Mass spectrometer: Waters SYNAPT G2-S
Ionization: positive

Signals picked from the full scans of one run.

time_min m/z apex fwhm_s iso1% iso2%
6.95 183.062 4.3e3 21 - -
6.95 189.070 1.6e3 13 - -
7.00 218.082 4.1e3 23 - -
7.03 201.072 7.0e3 23 - -
7.03 221.080 2.4e3 18 - -
7.03 219.082 5.1e4 23 - -
7.03 215.088 2.5e3 19 - -
7.06 235.096 9.7e2 5 - -
7.07 873.247 9.5e2 8 - -
7.08 947.264 1.0e3 7 - -
7.13 439.155 1.0e3 4 - -
7.14 833.223 1.4e3 13 - -
7.28 160.046 1.9e3 14 - -
7.29 251.029 1.6e3 15 - -
7.30 249.071 2.3e3 20 - -
7.31 236.058 1.1e3 14 - -
7.31 191.069 1.0e3 14 - -
7.34 261.055 1.1e3 19 - -
7.34 235.056 7.9e3 20 - -
7.36 177.054 9.4e2 19 - -
7.36 115.019 9.1e2 3 - -
7.38 685.187 1.4e3 32 - -
7.47 759.207 1.5e3 8 - -
7.47 233.098 2.2e4 16 12 -
7.47 218.081 4.3e3 16 - -
7.47 232.097 1.6e3 17 - -
7.48 183.062 4.6e3 15 15 -
7.48 832.225 1.1e3 2 - -
7.48 221.080 3.1e3 16 - -
7.49 189.070 2.2e3 10 15 -
7.51 235.096 1.0e3 2 - -
7.51 219.082 6.5e4 16 10 -
7.51 201.072 8.6e3 16 - -
7.51 197.077 1.2e3 16 - -
7.53 221.086 1.5e3 1 - -
7.53 202.074 9.9e2 10 - -
7.55 395.129 2.9e3 21 - -
7.55 215.087 2.8e3 13 16 6
7.59 346.172 1.1e3 29 28 -
7.59 221.081 2.5e3 2 - -
7.60 906.238 1.1e3 10 77 -
7.69 906.244 1.2e3 2 - -
7.70 234.101 1.3e3 3 - -
7.72 215.089 9.4e2 4 - -
7.74 907.240 9.1e2 5 - -
7.76 221.084 1.0e3 3 - -
7.77 221.080 1.3e3 2 - -
7.81 833.226 1.0e3 4 - -
7.83 684.187 1.9e3 39 - -
7.97 236.058 1.7e3 38 - -
7.97 907.238 9.2e2 18 - -
7.99 336.093 8.9e2 16 - -
8.02 686.185 1.0e3 8 - -
8.25 346.171 1.3e3 18 - -
8.25 833.222 1.1e3 17 - -
8.37 131.013 2.6e3 46 - -
8.45 684.187 1.8e3 17 - -
8.61 685.190 9.7e2 1 - -
8.72 832.221 1.2e3 20 - -
8.72 346.172 1.1e3 24 - -
8.85 760.207 1.1e3 1 - -
8.89 98.974 1.9e3 52 - -
8.95 251.029 2.5e3 30 - -
8.95 161.041 1.1e3 8 - -
8.96 141.034 1.1e3 3 - -
9.09 759.204 1.3e3 12 - -
9.13 833.222 9.5e2 13 - -
9.14 160.048 2.2e3 1 - -
9.14 760.204 1.0e3 16 50 -
9.19 832.222 1.1e3 9 - -
9.24 759.204 1.3e3 15 - -
9.32 411.100 1.0e3 4 - -
9.39 834.221 9.0e2 2 - -
9.40 346.171 1.1e3 22 - -
9.43 427.069 9.4e2 13 - -
9.61 759.204 1.2e3 18 - -
9.74 833.222 9.0e2 9 - -
9.75 336.092 1.4e3 26 15 7
9.75 760.204 9.4e2 8 - -
9.75 346.172 1.0e3 19 - -
9.77 758.205 1.5e3 28 - -
9.80 685.187 9.9e2 17 - -
9.84 349.106 9.5e2 11 - -
9.88 759.205 1.3e3 12 - -
9.89 832.222 1.0e3 10 - -
9.89 249.071 3.9e3 145 - -
9.92 236.058 2.1e3 42 - -
9.99 235.056 1.8e4 153 - -
10.12 261.055 2.1e3 154 - -
10.14 411.102 1.3e3 37 - -
10.34 409.056 1.6e3 21 - -
10.35 251.030 1.6e3 6 - -
10.45 445.077 1.1e3 18 - -
10.46 98.974 1.4e4 29 3 -
10.48 256.959 4.4e3 21 - -
10.48 139.999 4.4e3 27 - -
10.48 311.040 1.5e3 23 - -
10.48 427.067 3.9e3 23 25 -
10.51 251.021 3.8e3 30 - -
10.52 158.993 3.0e3 26 - -
10.72 251.030 1.1e3 6 - -
10.76 759.204 1.2e3 17 63 -
10.76 191.070 1.1e3 2 - -
10.80 427.068 1.8e3 16 - -
10.92 251.020 1.1e3 9 - -
10.96 236.057 1.5e3 8 - -
11.01 191.069 1.5e3 21 - -
11.03 349.105 9.9e2 11 34 -
11.09 758.203 1.2e3 21 - -
11.13 161.041 1.3e3 7 - -
11.15 251.020 1.0e3 4 - -
11.24 236.057 1.7e3 38 - -
11.24 346.171 1.3e3 33 - -
11.27 261.055 2.4e3 86 - -
11.29 251.029 2.3e3 56 - -
11.38 411.102 1.1e3 8 - -
11.41 78.983 2.3e3 112 - -
11.41 129.034 9.8e2 2 - -
11.42 758.204 1.1e3 34 - -
11.45 341.214 9.7e2 7 - -
11.45 514.228 9.3e2 8 - -
11.46 191.069 1.5e3 25 - -
11.46 335.090 6.5e3 122 - -
11.46 116.998 2.6e3 240 9 -
11.57 759.206 9.5e2 6 - -
11.57 513.227 2.5e3 36 - -
11.62 336.092 1.7e3 57 - -
11.62 161.041 1.4e3 8 - -
11.64 159.044 3.5e4 343 - -
11.64 135.008 4.9e3 350 10 -
11.64 131.013 3.2e3 132 - -
11.69 149.023 2.2e3 111 - -
11.70 349.106 9.0e2 11 - -
11.71 514.231 1.0e3 3 - -
11.74 113.003 9.3e2 8 - -
11.85 191.069 1.8e3 24 - -
11.94 141.034 1.5e3 33 - -
11.94 115.019 1.1e3 34 - -
11.96 361.085 8.9e2 3 24 -
12.20 349.106 9.1e2 8 - -
12.25 160.046 3.3e3 100 - -
12.32 161.041 1.2e3 15 - -
12.85 758.204 1.1e3 4 66 -
12.85 336.092 1.2e3 18 - -
13.17 263.099 8.9e2 2 - -
13.27 684.186 9.5e2 6 52 -
13.46 141.034 1.2e3 6 - -
13.70 129.034 9.1e2 12 - -
13.83 336.092 1.4e3 9 - -
13.89 161.041 1.3e3 8 - -
13.91 160.046 3.2e3 139 - -
13.98 129.034 9.7e2 10 - -
14.28 684.187 9.1e2 3 - -
14.29 141.034 1.1e3 12 - -
14.32 263.100 9.4e2 11 - -
14.46 346.172 9.4e2 26 - -
14.59 191.069 1.3e3 64 - -
14.67 177.054 2.7e3 283 - -
14.81 116.998 2.4e3 76 - -
14.98 501.042 9.1e2 3 - -
15.03 115.019 9.3e2 10 - -
15.08 360.356 9.0e2 2 - -
15.11 261.055 1.2e3 17 - -
15.22 336.092 1.2e3 16 - -
15.48 361.086 9.6e2 4 - -
15.48 161.041 1.1e3 11 - -
15.49 360.357 1.0e3 2 - -
15.59 237.019 1.7e3 103 - -
15.65 497.049 9.9e2 11 - -
15.66 131.013 2.4e3 62 - -
15.67 361.086 9.2e2 3 - -
15.70 346.171 1.2e3 6 21 -
15.72 759.211 1.1e3 2 - -
15.77 611.170 9.9e2 9 - -
15.82 612.168 1.1e3 10 - -
15.87 514.523 1.2e3 12 - -
15.89 611.172 1.4e3 11 - -
15.95 685.188 4.6e3 16 - -
15.95 686.186 3.6e3 17 44 -
16.10 761.203 3.7e3 15 48 -
16.11 874.253 1.3e3 2 - -
16.11 758.205 1.4e4 15 69 55
16.13 160.046 2.8e3 32 - -
16.15 947.262 9.7e2 5 - -
16.16 875.246 1.5e3 5 - -
16.18 983.253 9.3e2 1 - -
16.22 834.221 1.0e4 17 - -
16.22 837.218 1.0e3 7 - -
16.24 832.222 1.5e4 16 75 -
16.24 835.221 4.8e3 15 59 -
16.24 873.247 2.8e3 12 77 71
16.25 947.264 2.1e3 7 - -
16.37 1021.280 1.4e3 4 - -
16.39 950.264 2.5e3 15 46 14
16.39 550.616 1.1e3 18 40 -
16.40 947.265 4.6e3 16 84 -
16.41 985.260 1.1e3 4 - -
16.42 906.239 1.7e4 15 83 77
16.42 911.236 1.6e3 12 - -
16.56 985.252 1.8e3 8 - -
